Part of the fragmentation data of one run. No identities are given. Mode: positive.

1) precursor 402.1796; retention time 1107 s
57.0321 8
99.0910 4
197.0410 17
215.0271 4
222.1340 6
225.0341 6
226.0011 9
240.0510 6
291.1220 82
296.0920 8
347.1270 100

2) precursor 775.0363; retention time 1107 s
216.2331 18
235.1711 22
239.0150 15
240.2121 20
253.1310 45
279.2040 24
284.9481 17
296.1480 28
298.9341 22
383.8200 51
398.8560 25
425.8120 52
467.4330 16
467.8780 66
482.8650 38
483.8050 19
509.8090 100
513.7810 33
525.0270 17
542.0350 40
551.9800 18
567.8190 19
574.5070 21
577.8780 44
605.1050 60
617.2961 16
714.9501 46
757.1710 56

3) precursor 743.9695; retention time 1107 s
68.8950 13
83.0990 13
97.0680 18
110.9950 8
119.0210 16
123.0881 11
126.0870 8
135.1630 7
266.2440 28
340.1620 7
384.6900 7
412.7271 17
427.7340 19
454.9660 17
470.0260 19
490.0710 100
497.0200 28
511.7770 28
512.1640 16
526.0751 9
534.0200 16
538.7980 39
539.2010 7
540.0240 9
578.9451 9
620.7500 26
621.1201 17
726.0660 9

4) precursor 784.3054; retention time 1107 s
81.1150 9
83.0600 4
84.0530 4
86.0951 9
94.9981 7
96.1161 5
97.1240 9
109.0800 7
150.9110 4
177.1190 4
184.0260 100
184.9610 9
266.1581 4
267.2830 17
268.3040 22
292.2910 8
293.0990 8
306.0391 9
307.2531 5
310.1371 10
311.2070 23
459.6880 4
468.8970 4
489.0030 5
767.3680 13

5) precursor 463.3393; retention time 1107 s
73.0150 5
81.0071 3
91.0300 5
95.1101 3
97.0640 3
109.1200 3
123.0900 4
149.0020 6
167.0351 4
216.2460 3
217.2470 2
223.0330 2
285.0180 3
341.1170 4
341.7731 3
342.2140 7
351.1601 4
358.9570 19
359.9661 48
389.2290 36
390.2790 5
407.2950 7
417.4880 4
419.2720 3
427.4290 6
430.1430 19
445.2280 5
463.3361 100

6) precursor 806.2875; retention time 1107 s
70.8771 15
80.9941 79
83.0620 22
86.0270 13
97.0040 51
97.9471 25
106.9920 16
110.0080 17
123.0911 19
125.0431 29
184.0941 100
185.1491 11
213.1840 24
267.1570 16
293.1380 13
364.2340 12
365.1811 12
457.0150 15
458.2190 13
465.1561 27
537.3040 18
602.2311 12
664.5180 12
669.4291 13
699.0840 14
747.1750 23
748.5880 15
789.3130 52

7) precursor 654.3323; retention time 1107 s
104.1320 7
123.0190 4
184.0190 13
311.3060 13
385.9341 5
428.2530 4
444.4770 7
465.2120 7
469.2371 4
469.9830 4
525.2401 18
553.9260 7
581.1931 69
581.5200 55
581.9940 5
583.4590 5
636.8921 6
637.3420 100

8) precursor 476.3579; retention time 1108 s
73.0721 11
91.0881 13
116.9990 7
123.1010 5
149.0311 50
159.0280 6
166.9680 48
221.0670 74
225.0460 81
226.9340 13
239.1021 100
262.1580 6
281.1080 17
284.9620 8
295.1430 75
299.0480 71
313.1780 21
339.4070 8
355.0390 11
364.1651 8
369.1320 69
381.3351 43

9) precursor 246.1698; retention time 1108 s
54.9361 17
69.0451 55
73.0160 9
83.0420 18
86.9651 5
97.1330 20
101.0450 15
101.9541 4
104.9820 5
109.0500 6
112.0250 6
113.8580 6
115.0900 100
121.1471 6
123.1250 11
133.8470 7
145.9660 11
147.1481 5
147.9300 6
161.8870 43
164.0441 17
164.9701 6
171.9390 5
189.9790 5
210.9150 5
215.8100 7
217.9550 30
236.1070 4

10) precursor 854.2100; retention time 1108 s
100.0040 7
120.9390 6
184.0851 23
187.0740 5
233.0791 5
266.2720 5
277.0740 5
355.0660 6
357.9700 11
358.4210 4
358.9701 11
376.1171 4
418.6690 4
419.1651 5
453.4311 5
468.2650 6
533.2061 13
604.8240 4
613.9390 6
631.6670 5
683.9360 4
714.1170 5
764.4390 8
774.6800 4
793.2390 5
808.2770 9
836.3970 4
854.2031 100

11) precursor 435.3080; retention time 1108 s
56.9030 4
67.0191 3
69.0030 3
71.0270 5
81.0681 3
83.0770 2
85.0870 4
92.9941 2
95.1010 7
97.1111 3
102.0610 3
111.1431 3
119.0691 3
122.9891 6
135.1280 2
137.0860 2
148.9460 4
164.9840 10
201.9660 2
311.1890 2
323.1721 4
379.2660 11
381.2690 2
385.1960 3
399.2910 6
407.3260 3
417.3980 15
435.3070 100

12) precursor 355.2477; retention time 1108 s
56.9611 22
71.0540 9
73.0460 51
81.0800 10
83.0760 6
90.9771 76
95.1060 12
97.0730 6
109.1380 9
123.0370 7
137.1280 5
147.1640 5
221.1630 5
243.0051 5
249.0661 14
267.1890 6
268.9270 12
277.1610 6
284.9920 100
299.1520 8
337.2540 5

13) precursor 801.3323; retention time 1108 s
80.9130 33
102.0580 27
184.0060 44
267.3101 100
310.2971 53
557.0101 41
557.9161 76
558.5920 27
570.8550 41
584.0890 37
586.1200 23
598.9420 77
600.0710 26
612.8920 44
626.1050 29
627.0961 42
640.3590 22
641.0660 55
641.9860 33
655.0260 63
683.2231 66
696.2200 28
697.1730 80
711.3020 25
740.2531 50
742.4150 23
769.2660 87
783.2120 28

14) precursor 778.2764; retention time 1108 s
69.0571 38
69.9811 13
74.0621 14
81.0390 9
83.0250 25
95.1080 19
97.0600 14
97.9890 19
109.0540 6
111.0951 15
111.9710 10
126.1220 11
142.0521 7
154.0531 8
166.2121 5
184.0561 8
212.2410 24
213.1661 12
490.0100 100
490.8370 32
491.2070 30
534.2960 6
534.9260 16
582.1680 6
672.2820 6
673.3810 12
719.1760 6
719.6660 8

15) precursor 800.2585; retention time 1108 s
102.0931 41
124.0360 47
184.1650 40
267.2330 97
310.2240 45
557.0190 86
557.8071 44
558.2991 38
570.2070 75
570.8760 39
583.9300 40
599.1260 43
612.2261 58
613.1010 62
626.8880 42
627.2990 53
640.2681 36
640.9481 67
642.1000 39
655.1260 52
669.1800 77
683.1401 75
696.9860 38
697.3911 68
739.1800 44
740.2120 90
769.2480 100
783.3071 45

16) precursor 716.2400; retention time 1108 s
68.9311 19
73.9461 8
83.0001 18
97.0741 15
119.1031 38
212.2231 25
238.2381 14
256.2450 4
399.7840 5
426.8270 5
468.8400 5
490.0540 100
510.7800 5
511.2080 6
533.9590 33
542.9010 4
578.9590 5
672.2441 5

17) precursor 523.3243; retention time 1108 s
86.0240 4
104.0971 68
105.1410 15
181.0651 4
184.0641 100
185.0121 26
351.2290 5
365.2050 15
381.3770 8
403.2870 12
463.3110 79
505.4110 25

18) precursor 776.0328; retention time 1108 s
254.0850 12
280.1011 19
298.2411 13
356.7910 25
384.4540 13
384.7981 43
400.8031 12
425.9391 16
426.8710 41
441.6731 20
468.7621 52
469.1861 13
483.7800 28
510.8450 100
511.3520 27
514.5941 30
514.9880 47
523.8050 12
526.6010 15
526.9970 22
542.8530 24
553.0150 21
563.8100 12
578.9690 45
592.0680 25
605.9770 45
715.3430 14
715.9630 35

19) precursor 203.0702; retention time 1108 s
54.9521 11
67.0280 5
69.0181 15
80.9911 11
93.0130 6
95.0640 27
102.9671 5
105.0590 15
107.1000 8
109.0250 100
109.9780 6
119.0430 14
121.0551 14
129.0390 22
133.1490 25
134.9940 10
139.0430 10
143.0791 10
145.0270 10
147.0101 22
157.0201 67
161.1150 53
170.0241 5
175.0510 25
185.1131 94
187.8880 4
195.0660 9

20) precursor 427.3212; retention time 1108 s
57.0460 11
71.0561 16
139.1270 30
185.0780 31
203.1561 100
371.2411 5

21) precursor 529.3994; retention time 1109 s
56.9740 5
71.0460 5
82.9930 5
85.0800 6
88.1030 15
89.0551 14
95.0280 6
102.1220 65
104.0541 82
109.0550 6
133.0760 8
155.0951 5
184.0531 100
228.7920 4
229.1680 30
292.1320 5
339.2661 44
387.3620 5
457.4140 4
475.4080 7
493.4110 39
510.4980 24

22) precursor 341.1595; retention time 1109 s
54.9910 12
56.9721 33
67.0131 6
69.0151 10
71.0510 18
73.0210 100
81.1131 12
83.0650 7
85.1001 13
90.9880 83
95.0880 14
97.0910 8
99.1000 58
102.0520 16
109.0900 9
177.1761 5
283.0480 5
284.2701 29
285.1740 21
299.0670 4
323.2700 9
325.0090 30

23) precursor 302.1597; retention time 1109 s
57.0300 18
69.0180 5
83.0691 5
85.0750 7
91.0800 4
93.1181 5
95.0540 5
99.0570 100
101.1081 5
101.9740 48
105.0940 8
107.0940 6
109.0740 5
123.1420 26
133.0651 8
141.0250 8
144.8501 4
161.9761 11
163.0781 9
202.0661 18
212.8930 9
213.2621 4
242.1510 4
283.8670 6
284.3141 9

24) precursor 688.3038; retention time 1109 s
69.0440 6
81.0310 8
83.0280 14
97.0740 16
109.0691 19
123.0681 8
125.1450 4
133.1530 5
137.1160 5
167.2140 5
184.0100 14
210.0651 10
227.0650 12
240.1011 5
245.0460 5
266.0821 4
292.3011 7
310.3480 100
357.0550 7
361.1270 8
397.2410 7
415.1910 13
431.1530 6
476.6900 4
483.3460 7
653.3550 6

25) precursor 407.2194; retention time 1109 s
56.9840 9
68.9590 6
80.9880 5
95.0670 7
97.1270 6
109.1060 7
123.1270 8
164.9920 7
239.0081 4
295.1580 12
347.2810 5
351.2581 100
361.2861 8
389.2900 33

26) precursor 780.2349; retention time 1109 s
69.0861 7
82.9720 6
105.0300 5
117.0691 9
119.0080 13
142.0700 4
145.1310 6
157.0960 6
158.9971 7
168.1101 5
171.0010 4
183.9790 97
184.8080 6
214.2191 7
223.2630 5
228.2370 5
241.2101 4
258.1480 6
259.2480 10
302.2120 100
490.1320 8
491.1310 8
537.2240 5
638.4690 5
762.3280 4

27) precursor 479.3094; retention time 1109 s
81.0430 34
95.0640 38
102.0960 61
121.0660 24
123.1570 66
148.9290 40
150.0120 23
167.0141 26
184.1810 55
202.1600 100
223.0871 42
224.0551 21
225.0890 30
226.0710 35
227.1160 59
228.1250 36
240.1581 25
241.0401 40
284.2060 28
284.7640 92
298.2220 40
334.7111 29
335.1610 22
338.2551 20
372.1000 61
405.1430 22
443.4670 30
461.3860 54

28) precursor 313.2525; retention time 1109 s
56.9670 5
91.0171 100
99.0510 4
148.9940 46

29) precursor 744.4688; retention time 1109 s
69.0640 20
71.0520 6
73.8991 6
81.0080 5
83.0410 19
85.1160 5
95.1250 4
97.0431 17
109.1490 7
111.0810 16
118.1281 7
119.0581 100
123.0431 7
133.0161 11
135.0611 11
184.0690 26
185.0331 7
205.1350 6
240.3010 22
266.2151 13
284.2240 4
490.0091 86
534.0090 39
700.2870 8

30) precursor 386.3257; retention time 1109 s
56.9340 12
73.0831 24
74.0780 18
91.0720 25
91.9510 8
94.9960 6
99.0660 11
148.9530 24
150.1000 7
166.8820 20
167.9830 10
218.9570 9
221.0220 28
222.0081 43
225.0090 81
226.0540 100
226.9810 19
228.1481 14
239.0430 51
240.0990 38
245.0170 12
263.1890 6
282.0951 8
296.1370 19
299.1541 16
300.0090 34
329.9320 10
330.3000 25

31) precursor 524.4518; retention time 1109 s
86.0650 5
89.0841 13
104.0620 71
133.1320 11
184.0331 100
506.4320 16
507.4650 5

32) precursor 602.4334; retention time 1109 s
88.0660 100
89.0971 21
483.2551 4

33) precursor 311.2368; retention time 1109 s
56.9370 14
68.9771 6
71.0251 5
72.9530 12
81.0460 4
83.0020 5
85.0430 3
91.0620 9
95.0991 6
97.0360 6
101.1351 2
109.0870 6
111.0441 3
121.1630 2
149.0970 3
221.1561 45
225.0401 24
227.0930 9
239.0450 56
255.1740 10
283.1370 3
293.0530 4
311.2411 100

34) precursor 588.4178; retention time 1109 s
74.0790 100
104.0620 22
347.1560 7
403.1780 65
441.2961 16
459.3040 85
497.2151 5
515.3030 69

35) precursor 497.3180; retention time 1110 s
104.1071 30
184.0760 39
184.9780 13
385.1841 14
441.3320 100
479.3581 9

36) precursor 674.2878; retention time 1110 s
69.0830 4
82.9881 9
95.1320 12
97.0730 16
108.9880 8
111.1150 7
123.1100 7
153.1131 9
184.1181 25
196.1901 21
249.2420 6
267.2541 7
310.2581 100
357.0780 4
381.8181 12
424.0311 9
439.8240 5
465.7070 8
480.9521 5
483.3460 4
490.1440 5
507.5440 6
508.0471 11
523.0081 6
533.8290 4
550.0090 12
639.4290 9

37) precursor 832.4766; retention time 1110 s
81.8920 8
86.0580 15
91.1280 11
95.1000 14
100.0240 66
104.1300 12
124.1621 43
138.0760 44
149.0331 17
182.2011 8
184.0240 100
239.0590 17
254.1460 15
285.2310 8
292.3651 18
298.7780 25
299.1730 26
310.3501 11
314.2010 78
328.2020 22
354.9350 48
355.2520 27
358.1501 39
415.1830 8
428.4710 9
649.4641 9
670.3290 9
773.6210 10

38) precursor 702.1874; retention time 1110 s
66.9611 5
68.9090 14
73.9440 7
82.9950 10
92.8901 9
95.0800 9
97.0170 15
106.9510 5
111.1490 7
119.1261 10
120.9370 8
133.1250 10
163.1200 5
181.1200 13
184.0630 37
198.2400 14
205.9590 5
224.2250 100
225.0610 5
227.0791 6
239.1140 6
241.1270 4
242.2611 4
297.2801 6
298.9820 11
489.9360 70
490.5220 9
534.0280 21

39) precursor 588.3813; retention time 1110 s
74.1060 100
88.0710 7
104.0971 14
403.2400 48
441.2491 14
459.2850 80
497.2440 6
515.3691 65

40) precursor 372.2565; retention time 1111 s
56.9920 31
71.0300 31
72.0720 8
73.0770 65
74.1070 16
81.0421 9
91.0471 54
92.0100 13
101.0680 44
102.0510 14
111.1190 76
112.0270 23
129.0090 100
129.9691 22
146.9760 33
147.9691 18
149.0050 14
150.0200 15
151.0840 9
166.9210 9
168.0840 17
176.1000 8
270.0110 10
284.9431 30
285.9560 94
300.2130 20
302.0350 27
356.0850 34

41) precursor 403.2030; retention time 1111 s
57.0251 8
197.0740 15
215.0960 5
291.1130 79
347.1730 100

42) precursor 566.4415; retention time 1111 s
102.0730 5
123.0870 16
309.2831 10
366.3160 100

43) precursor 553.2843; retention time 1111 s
148.9960 23
166.8420 24
184.0470 22
221.0990 49
222.1110 37
224.1671 18
225.0550 49
226.0760 28
226.9200 32
239.1241 56
240.0110 32
241.0320 68
241.8430 25
299.9831 27
301.0030 30
301.9920 16
356.6800 52
371.1350 24
371.8580 16
372.2370 24
385.0700 76
426.7720 100
468.7910 60
493.1780 25
497.4040 27
510.8210 21
517.3940 16
535.4490 34

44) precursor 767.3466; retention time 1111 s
184.0221 7
314.3890 100
537.3420 8
584.3791 4
750.2811 32

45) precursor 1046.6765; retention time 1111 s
107.9091 17
110.8961 19
121.0851 21
122.9580 26
211.2140 13
302.2430 13
326.0970 19
402.6941 18
403.1440 63
403.4500 28
440.6731 30
459.2330 100
460.0980 12
465.3430 25
485.0820 12
495.3370 14
505.5561 17
515.1650 99
515.4750 74
515.7980 20
584.5450 13
602.2670 30
736.9220 15
767.2170 25
799.5930 13
850.6050 13
918.8100 16
981.3320 36

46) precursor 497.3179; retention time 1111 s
104.1021 22
105.0670 8
123.0610 9
184.0161 29
185.0790 14
185.9780 12
368.4170 7
385.2030 6
386.1851 12
441.2350 14
442.2730 100
480.3611 7

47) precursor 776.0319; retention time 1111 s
384.8370 18
385.7750 19
400.7471 17
402.0011 13
426.7910 35
427.9580 26
441.7210 19
468.8981 21
469.9120 76
483.7780 16
484.9290 39
485.8600 15
510.8320 19
511.9221 100
515.6000 38
516.0140 38
516.8901 17
527.9740 16
537.8190 22
542.9170 34
543.8710 54
565.8600 16
579.8790 38
580.2670 20
593.1490 21
606.9581 44
716.8690 35
717.2130 38

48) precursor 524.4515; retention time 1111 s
86.0930 5
89.0920 16
104.1411 66
105.1171 18
133.0791 10
184.0750 100
185.0291 26
342.2900 5
507.4171 18
508.2650 5

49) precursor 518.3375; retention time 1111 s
104.1111 9
159.0040 100
265.2490 8
381.3271 90
405.2980 8
406.2370 11
459.2580 19
462.2900 8

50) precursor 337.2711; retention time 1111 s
54.9390 20
56.8931 50
58.8870 15
66.9871 22
69.0770 40
70.9990 68
81.1120 47
83.0460 56
84.9990 24
95.0400 70
97.1000 46
99.1050 27
109.0380 53
121.0120 15
123.0400 38
133.0011 19
135.1710 32
137.0590 17
141.1251 13
149.0740 16
151.1931 23
221.1171 41
225.1300 14
249.0350 27
267.0570 17
277.1900 31
281.3141 100
319.2071 35

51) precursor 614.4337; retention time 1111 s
66.9440 8
89.0400 20
95.0910 7
100.0991 100
108.9681 4
110.0101 5
133.0880 23
141.0780 5
177.1040 10
222.0840 5
299.0911 7
313.1411 6
327.3050 9
341.4201 17
357.0800 5
359.2241 6
382.7921 5
403.2560 7
425.3190 14
425.6570 6
439.1550 12
441.2290 10
453.3710 11
458.9980 6
467.4880 34
515.3500 11
579.3701 5
597.3280 5

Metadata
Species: Homo sapiens
MS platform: Orbitrap Eclipse
Study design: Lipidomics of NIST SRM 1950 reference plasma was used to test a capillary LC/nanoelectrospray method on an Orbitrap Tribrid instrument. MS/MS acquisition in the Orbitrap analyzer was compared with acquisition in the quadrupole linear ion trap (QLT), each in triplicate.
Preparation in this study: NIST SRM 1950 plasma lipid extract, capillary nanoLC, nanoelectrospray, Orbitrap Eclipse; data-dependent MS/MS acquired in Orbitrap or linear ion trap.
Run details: material: plasma (NIST SRM 1950 reference material); method: MS/MS in quadrupole linear ion trap
Study: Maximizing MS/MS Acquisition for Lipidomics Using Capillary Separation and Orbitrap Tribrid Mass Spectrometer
